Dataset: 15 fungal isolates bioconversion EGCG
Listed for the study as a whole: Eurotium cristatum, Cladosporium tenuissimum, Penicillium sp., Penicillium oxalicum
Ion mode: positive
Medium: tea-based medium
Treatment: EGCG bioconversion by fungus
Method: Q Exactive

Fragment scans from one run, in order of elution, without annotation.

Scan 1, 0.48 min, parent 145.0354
m/z 122.020   100 / 100.112   17 / 78.997   11 / 104.009   9 / 60.987   8 / 80.993   7 / 97.008   7 / 99.004   6

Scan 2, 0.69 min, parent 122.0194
m/z 122.020   100 / 97.008   24 / 99.004   13 / 78.997   9 / 80.993   5 / 104.009   4 / 60.987   4

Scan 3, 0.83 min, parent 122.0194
m/z 122.020   100 / 97.008   25 / 99.004   13 / 78.997   10 / 104.009   4 / 80.993   4 / 60.987   4

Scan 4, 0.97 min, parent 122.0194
m/z 122.019   100 / 97.008   23 / 99.003   12 / 78.997   9 / 60.987   4 / 104.009   4 / 80.993   4

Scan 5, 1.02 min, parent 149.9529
m/z 105.963   100 / 122.019   81 / 99.003   33 / 132.004   20 / 80.993   12 / 104.009   6 / 126.999   6 / 82.947   5 / 78.997   4 / 64.937   4

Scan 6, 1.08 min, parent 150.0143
m/z 105.963   100 / 122.019   27 / 150.014   25 / 99.003   13 / 64.937   7 / 132.004   7

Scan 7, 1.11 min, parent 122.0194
m/z 122.019   100 / 97.008   26 / 99.004   13 / 78.997   9 / 104.009   5 / 60.987   4 / 80.993   4

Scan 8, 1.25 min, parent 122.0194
m/z 122.020   100 / 97.008   24 / 99.004   12 / 78.997   11 / 104.009   4 / 60.987   4 / 80.993   4

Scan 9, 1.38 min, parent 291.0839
m/z 201.052   100 / 192.047   31 / 98.975   23

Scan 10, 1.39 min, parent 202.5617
m/z 98.976   100 / 110.013   20 / 125.137   18

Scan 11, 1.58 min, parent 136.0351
m/z 122.019   100 / 113.019   40 / 136.035   30 / 99.003   23 / 97.008   19 / 78.997   7 / 80.993   5 / 104.009   5 / 111.024   4

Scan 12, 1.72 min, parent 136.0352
m/z 122.020   100 / 113.019   38 / 136.035   27 / 99.004   23 / 97.008   16 / 78.997   8 / 104.009   6 / 80.993   6 / 111.023   4

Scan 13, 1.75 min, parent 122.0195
m/z 122.020   100 / 97.008   26 / 99.004   14 / 78.997   9 / 104.009   4 / 80.993   4 / 60.987   4 / 120.024   1

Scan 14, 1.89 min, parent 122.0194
m/z 122.019   100 / 97.008   25 / 99.003   13 / 78.997   10 / 60.987   4 / 80.993   4 / 104.009   4

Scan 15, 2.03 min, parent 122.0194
m/z 122.020   100 / 97.008   23 / 99.004   13 / 78.997   9 / 60.987   4 / 80.993   4 / 104.009   4

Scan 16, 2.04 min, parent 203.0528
m/z 203.053   100 / 84.960   15 / 184.952   5 / 174.044   3

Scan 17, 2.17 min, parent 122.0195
m/z 122.020   100 / 97.008   26 / 99.004   13 / 78.997   10 / 104.009   5 / 60.987   5 / 80.993   4

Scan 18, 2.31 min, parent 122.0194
m/z 122.019   100 / 97.008   23 / 99.003   13 / 78.997   10 / 80.993   5 / 60.987   5 / 104.009   4 / 120.024   1

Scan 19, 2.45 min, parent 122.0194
m/z 122.020   100 / 97.008   25 / 99.003   13 / 78.997   10 / 104.009   5 / 80.993   4 / 60.987   3

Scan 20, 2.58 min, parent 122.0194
m/z 122.020   100 / 97.008   25 / 99.003   12 / 78.997   10 / 104.009   5 / 80.993   4 / 60.987   4

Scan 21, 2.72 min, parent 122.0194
m/z 122.020   100 / 97.008   25 / 99.004   14 / 78.997   10 / 60.987   5 / 104.009   5 / 80.993   4

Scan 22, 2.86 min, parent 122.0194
m/z 122.020   100 / 97.008   27 / 99.004   14 / 78.997   10 / 80.993   4 / 60.987   4 / 104.009   4

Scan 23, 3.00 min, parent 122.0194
m/z 122.020   100 / 97.008   27 / 99.004   14 / 78.997   9 / 104.009   4 / 80.993   3 / 60.987   3 / 62.983   1

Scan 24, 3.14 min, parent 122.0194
m/z 122.020   100 / 97.008   26 / 99.004   14 / 78.997   10 / 104.009   4 / 60.987   4 / 80.993   3

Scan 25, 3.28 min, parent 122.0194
m/z 122.019   100 / 97.008   25 / 99.003   13 / 78.997   9 / 104.009   4 / 80.993   4 / 60.987   4

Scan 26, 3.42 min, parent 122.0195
m/z 122.020   100 / 97.008   27 / 99.004   15 / 78.997   9 / 104.009   5 / 80.993   4 / 60.987   4

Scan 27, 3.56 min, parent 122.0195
m/z 122.020   100 / 97.008   25 / 99.004   14 / 78.997   8 / 104.009   4 / 80.993   4 / 60.987   4

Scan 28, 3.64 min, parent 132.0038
m/z 90.948   100 / 72.937   63 / 113.964   43 / 122.019   43 / 108.959   28 / 99.004   27 / 86.097   17 / 97.008   8 / 56.965   6 / 78.997   4

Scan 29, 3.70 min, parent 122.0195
m/z 122.020   100 / 97.008   26 / 99.004   14 / 78.997   10 / 104.009   5 / 60.987   4 / 80.993   3 / 120.024   1

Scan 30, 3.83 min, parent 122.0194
m/z 122.020   100 / 97.008   25 / 99.004   14 / 78.997   9 / 60.987   5 / 104.009   4 / 80.993   3

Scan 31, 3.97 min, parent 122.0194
m/z 122.020   100 / 97.008   27 / 99.003   13 / 78.997   10 / 104.009   4 / 80.993   4 / 60.987   3

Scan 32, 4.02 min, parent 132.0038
m/z 90.948   100 / 72.937   65 / 113.964   49 / 122.020   49 / 108.959   31 / 99.004   31 / 97.008   9 / 86.097   6 / 104.009   4 / 78.997   4

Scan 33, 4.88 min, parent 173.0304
m/z 150.015   100 / 122.020   63 / 132.004   24 / 104.009   19 / 99.004   19 / 80.993   10 / 160.132   5

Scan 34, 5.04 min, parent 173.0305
m/z 150.015   100 / 122.019   76 / 132.004   29 / 104.009   25 / 99.004   24 / 80.993   11 / 97.135   4 / 133.152   4

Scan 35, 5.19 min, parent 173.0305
m/z 150.015   100 / 122.020   82 / 99.004   28 / 132.004   21 / 104.009   6 / 80.993   6 / 97.008   5

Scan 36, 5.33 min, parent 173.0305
m/z 150.015   100 / 122.020   66 / 132.004   39 / 99.004   30 / 80.993   16 / 104.009   10 / 108.988   6 / 163.050   4

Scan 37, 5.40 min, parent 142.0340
m/z 56.965   100 / 113.964   71 / 90.948   48 / 56.943   46 / 105.002   35 / 131.974   33 / 72.937   31 / 101.026   20 / 114.008   18 / 119.002   14 / 95.997   13 / 82.000   12 / 100.991   10 / 116.966   7 / 108.959   7 / 128.986   7 / 91.005   6 / 126.970   4 / 84.960   4

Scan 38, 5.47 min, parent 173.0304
m/z 150.015   100 / 122.020   73 / 99.004   28 / 132.004   23 / 104.008   6 / 97.008   6 / 80.993   5

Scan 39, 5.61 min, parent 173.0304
m/z 150.015   100 / 122.020   79 / 99.004   30 / 132.004   23 / 80.993   7 / 104.009   7 / 97.008   5

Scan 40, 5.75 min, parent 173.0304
m/z 150.015   100 / 122.020   83 / 99.004   29 / 132.004   22 / 80.993   8 / 104.009   7 / 97.008   7 / 126.998   4

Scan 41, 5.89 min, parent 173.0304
m/z 150.014   100 / 122.020   75 / 99.003   30 / 132.004   25 / 80.993   6 / 97.008   5 / 104.009   5

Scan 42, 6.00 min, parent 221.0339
m/z 185.029   100 / 176.023   85 / 56.965   70 / 139.039   43 / 198.018   28 / 68.997   10 / 163.039   10 / 150.032   9 / 193.223   8 / 167.019   8 / 158.013   8 / 124.991   7 / 73.086   6

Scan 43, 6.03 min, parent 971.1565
m/z 971.158   100 / 683.096   34 / 665.078   24 / 545.062   15 / 213.007   13 / 527.055   12 / 803.112   11 / 497.036   7 / 197.013   5 / 238.987   5 / 515.055   5 / 225.007   4 / 210.862   4 / 513.070   3 / 198.992   3 / 655.564   3 / 963.863   3 / 194.997   3 / 159.081   3 / 97.076   3 / 96.948   3

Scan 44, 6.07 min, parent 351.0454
m/z 351.047   100 / 185.019   24 / 333.035   17 / 213.014   8 / 219.025   7 / 201.015   6 / 323.052   6 / 300.275   5 / 139.040   5 / 215.029   5

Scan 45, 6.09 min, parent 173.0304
m/z 150.014   100 / 122.020   60 / 132.003   28 / 99.004   17 / 104.009   9 / 80.993   7

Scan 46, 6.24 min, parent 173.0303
m/z 150.015   100 / 122.020   70 / 132.004   22 / 99.003   22 / 104.009   21 / 80.993   17

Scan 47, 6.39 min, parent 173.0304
m/z 150.014   100 / 122.020   78 / 99.004   29 / 132.004   22 / 97.008   8 / 104.009   7 / 80.993   5

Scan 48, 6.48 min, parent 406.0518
m/z 383.036   100 / 201.014   54 / 365.025   28 / 165.018   8 / 245.003   8 / 183.004   8 / 184.849   5

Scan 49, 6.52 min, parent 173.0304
m/z 150.015   100 / 122.020   78 / 99.004   27 / 132.004   22 / 97.008   8 / 104.009   7 / 80.993   6 / 126.998   4

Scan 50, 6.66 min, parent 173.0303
m/z 150.014   100 / 122.019   71 / 99.003   30 / 132.004   21 / 97.008   7 / 104.009   6 / 80.993   4

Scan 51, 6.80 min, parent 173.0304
m/z 150.015   100 / 122.020   74 / 99.004   28 / 132.004   23 / 104.009   6 / 97.008   6 / 80.993   5
